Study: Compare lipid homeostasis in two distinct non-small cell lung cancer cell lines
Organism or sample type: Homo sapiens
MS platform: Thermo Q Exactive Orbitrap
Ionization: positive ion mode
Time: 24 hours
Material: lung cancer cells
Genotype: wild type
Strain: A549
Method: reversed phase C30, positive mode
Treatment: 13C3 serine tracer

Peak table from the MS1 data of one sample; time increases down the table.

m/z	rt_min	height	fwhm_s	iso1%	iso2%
363.2276	29.04	1.4e5	8	-	-
951.8851	29.06	4.4e5	73	-	-
507.3509	29.06	3.5e5	37	-	-
548.4268	29.06	3.4e5	15	-	-
674.5915	29.06	3.3e5	9	-	-
740.7274	29.06	3.2e5	4	-	-
813.7165	29.06	3.1e5	35	-	-
1014.9487	29.06	2.5e5	17	-	-
773.6919	29.06	2.3e5	59	-	-
831.7739	29.06	2.2e5	16	-	-
962.7352	29.06	2.2e5	32	-	-
326.2619	29.06	2.1e5	5	-	-
439.2110	29.06	2.1e5	15	-	-
664.5096	29.06	1.5e5	8	-	-
613.5663	29.06	1.5e5	12	-	-
527.3196	29.06	1.5e5	9	-	-
757.6972	29.07	2.6e5	26	-	-
773.7308	29.07	2.1e5	20	-	-
1020.7784	29.07	1.6e5	5	-	-
750.6890	29.08	3.5e5	17	-	-
672.6396	29.08	3.3e5	8	-	-
479.3196	29.08	3.1e5	44	-	-
697.5885	29.08	2.1e5	9	-	-
743.7212	29.08	1.8e5	9	-	-
344.2278	29.08	1.6e5	8	-	-
514.3584	29.08	1.4e5	7	-	-
789.7265	29.10	2.0e5	23	-	-
1044.9546	29.11	2.8e5	36	-	-
763.7039	29.11	2.7e5	96	-	-
444.2800	29.11	2.2e5	16	-	-
251.1852	29.11	1.9e5	18	-	-
1014.9141	29.13	4.7e5	17	-	-
616.4624	29.13	2.8e5	78	-	-
548.9281	29.13	2.7e5	19	-	-
283.2822	29.13	2.3e5	80	-	-
799.7376	29.13	2.1e5	20	-	-
817.7213	29.13	2.0e5	16	-	-
497.4387	29.13	1.7e5	9	-	-
796.7108	29.13	1.6e5	9	-	-
388.2195	29.13	1.4e5	13	-	-
777.7198	29.14	2.2e5	12	-	-
919.8801	29.14	1.9e5	20	-	-
401.3523	29.16	4.2e5	15	-	-
390.0679	29.16	2.1e5	24	-	-
269.1381	29.16	1.7e5	86	-	-
365.3025	29.16	1.6e5	9	-	-
422.3258	29.16	1.5e5	8	-	-
1026.9549	29.17	2.7e5	38	-	-
723.7086	29.17	2.7e5	40	-	-
724.7295	29.17	2.6e5	21	-	-
718.6449	29.17	2.1e5	21	-	-
396.4197	29.17	1.9e5	32	-	-
498.2852	29.17	1.7e5	14	-	-
297.2897	29.17	1.6e5	6	-	-
452.2430	29.17	1.6e5	13	-	-
495.2740	29.18	4.4e5	20	-	-
791.7353	29.18	2.5e5	9	-	-
433.3430	29.18	2.5e5	41	-	-
577.9493	29.18	2.2e5	12	-	-
674.5060	29.18	2.1e5	13	-	-
711.6877	29.18	2.0e5	9	-	-
787.7468	29.18	1.6e5	5	-	-
269.2472	29.18	1.5e5	4	-	-
716.6379	29.20	2.1e5	7	-	-
514.3066	29.20	1.6e5	6	-	-
518.2594	29.20	1.5e5	11	-	-
528.3741	29.21	2.0e5	10	-	-
519.9068	29.21	2.0e5	11	-	-
726.6114	29.21	1.5e5	4	-	-
326.3131	29.23	2.9e5	21	-	-
490.3845	29.23	2.6e5	15	-	-
433.3304	29.23	2.5e5	62	-	-
467.2621	29.23	2.3e5	26	-	-
815.7793	29.23	2.2e5	23	-	-
719.6752	29.23	2.1e5	8	-	-
798.7271	29.23	1.8e5	9	-	-
415.3316	29.26	2.0e5	26	-	-
1021.8317	29.26	1.8e5	5	-	-
423.2566	29.26	1.5e5	6	-	-
326.2621	29.28	2.6e5	11	-	-
694.4966	29.28	2.0e5	22	-	-
635.4883	29.28	1.8e5	6	-	-
462.3061	29.30	4.4e5	27	-	-
812.7066	29.30	2.5e5	20	-	-
847.6542	29.30	2.2e5	67	-	-
466.3794	29.30	1.9e5	8	-	-
389.3816	29.30	1.5e5	10	-	-
447.3465	29.31	3.4e5	18	-	-
776.6853	29.31	2.9e5	32	-	-
481.4726	29.31	1.9e5	9	-	-
387.3450	29.31	1.7e5	26	-	-
1009.9681	29.31	1.4e5	7	-	-
720.6098	29.33	2.0e5	9	-	-
621.6018	29.33	1.8e5	11	-	-
736.5428	29.34	2.3e5	25	-	-
556.4060	29.34	2.2e5	9	-	-
609.5934	29.34	2.0e5	27	-	-
716.6362	29.34	1.9e5	4	-	-
615.4876	29.34	1.6e5	8	-	-
815.7359	29.35	2.5e5	45	-	-
797.7235	29.38	3.5e5	63	38	-
773.7311	29.38	2.5e5	21	-	-
817.7214	29.38	2.1e5	8	-	-
525.4697	29.38	2.1e5	37	-	-
905.6980	29.38	2.0e5	27	-	-
860.6883	29.38	1.9e5	4	-	-
677.6918	29.38	1.8e5	28	-	-
695.6436	29.40	3.4e5	26	-	-
716.6919	29.40	2.8e5	72	-	-
777.7199	29.40	2.4e5	18	-	-
851.6211	29.41	2.2e5	15	-	-
297.2897	29.41	1.8e5	44	-	-
737.5475	29.41	1.5e5	9	-	-
461.1932	29.43	1.8e5	38	-	-
519.9076	29.43	1.6e5	6	-	-
415.3315	29.43	1.6e5	4	-	-
738.7447	29.44	3.7e5	30	-	-
388.2195	29.44	2.0e5	10	-	-
791.7347	29.44	1.8e5	4	-	-
830.7708	29.45	2.9e5	32	-	-
260.1570	29.45	2.6e5	5	-	-
269.2109	29.45	2.0e5	10	-	-
789.7267	29.45	1.9e5	6	-	-
452.2432	29.45	1.7e5	16	-	-
674.6197	29.45	1.5e5	16	-	-
1008.9631	29.45	1.4e5	9	-	-
919.8807	29.47	2.4e5	23	-	-
418.2585	29.47	1.9e5	4	-	-
629.5606	29.47	1.9e5	19	-	-
498.2847	29.47	1.6e5	13	-	-
300.2895	29.47	1.6e5	15	-	-
565.5371	29.48	2.2e5	24	-	-
555.2511	29.48	1.9e5	15	-	-
719.6751	29.48	1.4e5	5	-	-
496.2768	29.50	2.4e5	13	-	-
404.2434	29.50	2.2e5	9	-	-
786.7442	29.50	1.8e5	9	-	-
770.7155	29.51	1.4e5	14	-	-
1311.1891	29.54	2.5e5	9	108	-
606.9703	29.54	2.0e5	32	-	-
710.5171	29.54	1.8e5	9	-	-
479.3922	29.54	1.7e5	9	-	-
648.6479	29.55	3.3e5	14	-	-
673.5292	29.55	2.2e5	76	-	-
548.9285	29.55	2.0e5	9	-	-
483.2711	29.55	1.9e5	20	-	-
371.1006	29.55	1.8e5	13	-	-
787.7474	29.55	1.6e5	7	-	-
433.2779	29.55	1.4e5	10	-	-
415.3317	29.55	1.4e5	10	-	-
789.6125	29.57	2.8e5	44	-	-
724.7295	29.57	2.2e5	7	-	-
798.7281	29.57	1.5e5	10	-	-
587.5509	29.58	3.5e5	42	-	-
757.6986	29.58	2.2e5	20	-	-
241.2271	29.58	2.1e5	12	-	-
720.5114	29.58	1.9e5	11	-	-
457.2413	29.60	1.9e5	16	-	-
651.6402	29.60	1.7e5	26	-	-
739.7462	29.61	2.0e5	21	-	-
338.1747	29.61	1.7e5	11	-	-
251.0621	29.61	1.5e5	21	-	-
551.2410	29.64	2.1e5	10	-	-
408.3104	29.64	1.8e5	53	-	-
363.2274	29.64	1.6e5	10	-	-
269.2473	29.64	1.6e5	24	-	-
672.6121	29.65	3.7e5	22	-	-
1044.9539	29.65	3.5e5	4	-	-
467.2622	29.65	2.4e5	35	-	-
786.7438	29.65	2.3e5	26	-	-
694.4952	29.65	1.8e5	5	-	-
269.2108	29.65	1.6e5	4	-	-
680.5799	29.65	1.5e5	8	-	-
715.6332	29.67	4.1e5	5	-	-
331.2165	29.67	2.2e5	42	-	-
527.3196	29.67	1.6e5	9	-	-
581.5317	29.67	1.5e5	4	-	-
851.6191	29.68	1.4e5	12	-	-
577.4472	29.70	4.0e5	12	-	-
643.6042	29.70	2.4e5	40	-	-
430.3889	29.70	1.9e5	31	-	-
251.1851	29.70	1.5e5	21	-	-
349.2370	29.70	1.5e5	21	-	-
922.7032	29.71	3.0e5	29	-	-
718.6447	29.71	1.8e5	6	-	-
996.9136	29.73	3.4e5	6	-	-
247.2419	29.73	1.4e5	5	-	-
998.9222	29.74	2.6e5	47	-	-
677.6927	29.74	2.4e5	6	-	-
1007.8619	29.74	2.1e5	12	-	-
533.2301	29.74	2.0e5	28	-	-
577.9494	29.74	1.9e5	11	-	-
297.0821	29.74	1.7e5	8	-	-
743.7202	29.74	1.7e5	9	-	-
388.2195	29.74	1.6e5	12	-	-
776.6844	29.75	2.3e5	15	-	-
709.6130	29.75	1.9e5	11	-	-
233.1105	29.75	1.7e5	21	-	-
705.6611	29.75	1.5e5	8	-	-
367.3761	29.77	4.1e5	88	-	-
526.3165	29.77	4.0e5	6	-	-
756.6974	29.77	3.4e5	54	-	-
519.4053	29.77	3.0e5	28	-	-
330.1625	29.77	2.5e5	7	-	-
1021.8307	29.77	2.4e5	14	-	-
962.7360	29.77	2.4e5	27	-	-
938.6971	29.77	2.3e5	9	-	-
555.2506	29.77	2.3e5	20	-	-
791.7351	29.77	2.0e5	15	-	-
734.6959	29.77	1.7e5	17	-	-
440.3577	29.77	1.5e5	7	-	-
341.3047	29.78	3.2e5	89	-	-
815.7800	29.78	2.3e5	18	-	-
817.7215	29.78	2.0e5	15	-	-
399.3469	29.78	2.0e5	19	-	-
390.2271	29.78	1.8e5	8	-	-
1246.1622	29.80	2.1e5	18	-	-
1040.9699	29.80	1.8e5	10	-	-
695.6941	29.81	2.5e5	20	-	-
490.8859	29.81	1.9e5	7	-	-
621.6023	29.81	1.5e5	9	-	-
473.1588	29.83	2.6e5	20	-	-
479.3920	29.83	1.9e5	19	-	-
412.2904	29.83	1.8e5	13	-	-
764.6779	29.83	1.8e5	14	-	-
539.3118	29.85	2.1e5	39	-	-
466.3797	29.87	2.0e5	33	-	-
1020.7766	29.87	1.9e5	8	-	-
1370.2437	29.87	1.6e5	9	-	-
851.6214	29.87	1.5e5	7	-	-
470.3320	29.87	1.4e5	12	-	-
789.6120	29.88	2.2e5	14	-	-
1057.9674	29.88	1.8e5	8	-	-
720.5104	29.90	2.5e5	12	-	-
696.6486	29.90	2.0e5	6	-	-
461.2896	29.91	4.0e5	34	-	-
941.8547	29.91	2.7e5	3	-	-
786.7086	29.91	2.4e5	62	-	-
490.3844	29.91	2.2e5	27	-	-
757.6978	29.91	2.2e5	15	-	-
433.3304	29.91	2.1e5	9	-	-
773.7306	29.91	1.8e5	29	-	-
269.2472	29.91	1.7e5	9	-	-
565.5369	29.91	1.7e5	9	-	-
259.1901	29.91	1.4e5	21	-	-
730.5713	29.93	4.7e5	22	-	-
799.7393	29.93	1.8e5	9	-	-
803.7040	29.93	1.6e5	8	-	-
790.5882	29.94	1.6e5	8	-	-
256.2634	29.94	1.4e5	11	-	-
275.1639	29.95	2.4e5	35	-	-
384.2952	29.97	3.7e5	16	-	-
723.7077	29.97	3.3e5	15	-	-
498.3997	29.97	3.3e5	32	-	-
776.6847	29.97	2.4e5	10	-	-
732.5460	29.97	2.3e5	21	-	-
791.7347	29.97	1.8e5	9	-	-
444.2799	29.97	1.8e5	7	-	-
388.2195	29.97	1.7e5	7	-	-
433.2774	29.97	1.5e5	7	-	-
812.7059	29.97	1.4e5	8	-	-
389.3815	29.97	1.4e5	11	-	-
651.6670	29.98	2.8e5	40	-	-
755.7424	29.98	2.4e5	141	-	-
553.5004	29.98	1.7e5	9	-	-
284.2662	30.00	1.7e5	36	-	-
338.1747	30.00	1.5e5	15	-	-
1044.9549	30.01	3.2e5	9	-	-
1008.9613	30.01	2.2e5	10	-	-
905.6981	30.01	2.0e5	30	-	-
718.6453	30.01	2.0e5	34	-	-
349.2370	30.01	1.7e5	30	-	-
1252.1443	30.01	1.6e5	9	-	-
712.6419	30.03	2.5e5	47	-	-
481.4435	30.03	2.3e5	28	-	-
421.2987	30.03	2.1e5	25	-	-
312.2530	30.04	1.9e5	78	-	-
725.7315	30.04	1.8e5	5	-	-
497.4388	30.04	1.7e5	8	-	-
784.7273	30.04	1.6e5	5	-	-
412.2902	30.05	1.5e5	20	-	-
402.3568	30.07	2.9e5	13	-	-
715.6336	30.08	2.8e5	36	69	-
551.2410	30.08	2.5e5	30	-	-
457.2414	30.08	2.3e5	15	-	-
408.2854	30.10	2.2e5	23	-	-
442.3010	30.10	1.9e5	29	-	-
679.6698	30.11	2.2e5	30	-	-
408.3104	30.11	1.7e5	20	-	-
814.7754	30.14	3.7e5	91	-	-
473.1587	30.14	3.4e5	9	-	-
548.9285	30.14	2.0e5	16	-	-
430.3890	30.14	2.0e5	13	-	-
635.4889	30.15	2.9e5	9	-	-
938.6983	30.15	2.4e5	24	-	-
613.5668	30.15	1.9e5	12	-	-
532.4114	30.15	1.8e5	8	-	-
553.5008	30.15	1.8e5	11	-	-
799.7384	30.15	1.8e5	12	-	-
787.7082	30.15	1.5e5	5	-	-
966.8677	30.18	4.8e5	13	-	-
816.7186	30.18	3.9e5	15	-	-
444.2801	30.18	1.9e5	16	-	-
422.2047	30.18	1.9e5	9	-	-
371.1009	30.18	1.6e5	7	-	-
732.5459	30.18	1.5e5	10	-	-
789.6129	30.20	2.2e5	14	-	-
461.1933	30.20	1.8e5	19	-	-
300.2893	30.21	1.4e5	17	-	-
355.2881	30.22	3.7e5	11	-	-
674.5915	30.22	2.0e5	19	-	-
388.2193	30.22	1.7e5	18	-	-
643.5776	30.24	1.6e5	36	-	-
724.7303	30.25	2.5e5	9	-	-
695.6944	30.25	2.0e5	10	-	-
651.6667	30.25	1.8e5	6	-	-
283.2824	30.25	1.7e5	20	-	-
479.3919	30.25	1.7e5	5	-	-
421.3503	30.25	1.7e5	8	-	-
941.8552	30.27	3.5e5	21	-	-
531.4078	30.27	3.0e5	8	-	-
710.5166	30.27	2.5e5	11	-	-
733.6110	30.27	1.7e5	8	-	-
518.2597	30.27	1.7e5	10	-	-
998.9228	30.27	1.6e5	7	-	-
330.1624	30.28	2.3e5	25	-	-
452.2433	30.28	1.8e5	12	-	-
555.2509	30.28	1.7e5	9	-	-
1022.8363	30.28	1.5e5	8	-	-
851.6196	30.30	1.9e5	4	-	-
672.4909	30.30	1.7e5	9	-	-
1044.9540	30.32	2.9e5	15	-	-
646.6320	30.34	4.0e5	9	-	-
996.9140	30.34	2.9e5	50	-	-
952.8884	30.34	2.5e5	49	-	-
711.6872	30.34	2.1e5	30	-	-
297.2897	30.34	1.7e5	18	-	-
519.9069	30.34	1.6e5	17	-	-
414.2695	30.34	1.5e5	15	-	-
542.3381	30.34	1.4e5	4	-	-
905.6987	30.35	2.3e5	19	-	-
690.6416	30.35	2.0e5	25	-	-
433.3303	30.35	2.0e5	18	-	-
464.3574	30.35	1.5e5	9	-	-
680.4809	30.38	4.3e5	9	-	-
370.3871	30.38	3.6e5	9	-	-
812.7060	30.38	2.1e5	16	-	-
415.3316	30.38	1.9e5	21	-	-
326.2623	30.38	1.7e5	6	-	-
735.6705	30.38	1.7e5	6	-	-
606.9709	30.38	1.6e5	10	-	-
280.0963	30.38	1.6e5	8	-	-
694.4962	30.40	1.9e5	15	-	-
331.2164	30.40	1.6e5	9	-	-
677.6922	30.40	1.5e5	15	-	-
772.6932	30.41	2.4e5	29	-	-
712.6422	30.41	2.3e5	37	-	-
609.5930	30.41	2.3e5	66	-	-
789.7272	30.41	2.0e5	7	-	-
439.2112	30.41	1.7e5	48	-	-
527.3199	30.41	1.4e5	14	-	-
949.9173	30.42	4.5e5	13	-	-
1015.9204	30.42	4.4e5	8	-	-
492.4044	30.42	2.8e5	15	-	-
724.7298	30.42	2.5e5	22	-	-
999.9234	30.42	2.2e5	4	-	-
719.6754	30.42	1.8e5	28	-	-
355.2988	30.42	1.6e5	8	-	-
697.5886	30.44	4.6e5	6	-	-
715.5977	30.44	4.5e5	7	52	-
606.4682	30.44	3.3e5	28	-	-
859.6846	30.44	2.8e5	148	-	-
1000.8740	30.44	2.7e5	53	-	-
716.6920	30.44	2.7e5	50	-	-
919.8800	30.44	2.4e5	51	-	-
847.6543	30.44	2.4e5	34	-	-
709.6127	30.44	2.2e5	52	-	-
790.5876	30.44	2.2e5	16	-	-
651.6409	30.44	2.1e5	13	-	-
798.7268	30.44	1.9e5	13	-	-
533.2299	30.44	1.7e5	13	-	-
344.2276	30.44	1.4e5	8	-	-
795.7072	30.45	3.1e5	19	-	-
679.5752	30.45	3.1e5	42	-	-
813.7165	30.45	3.0e5	29	-	-
722.5269	30.45	2.9e5	116	-	-
757.6974	30.45	2.3e5	21	-	-
437.3454	30.45	2.2e5	13	-	-
736.5425	30.45	2.2e5	22	-	-
283.1748	30.45	1.9e5	40	-	-
770.7155	30.45	1.7e5	16	-	-
466.3797	30.45	1.7e5	8	-	-
396.4195	30.45	1.6e5	15	-	-
557.4453	30.45	1.5e5	15	-	-
815.7353	30.45	1.5e5	15	-	-
433.3303	30.47	2.9e5	15	-	-
256.2462	30.47	2.6e5	44	-	-
565.5372	30.47	2.4e5	59	-	-
672.4912	30.47	2.3e5	5	-	-
223.0636	30.47	2.0e5	8	-	-
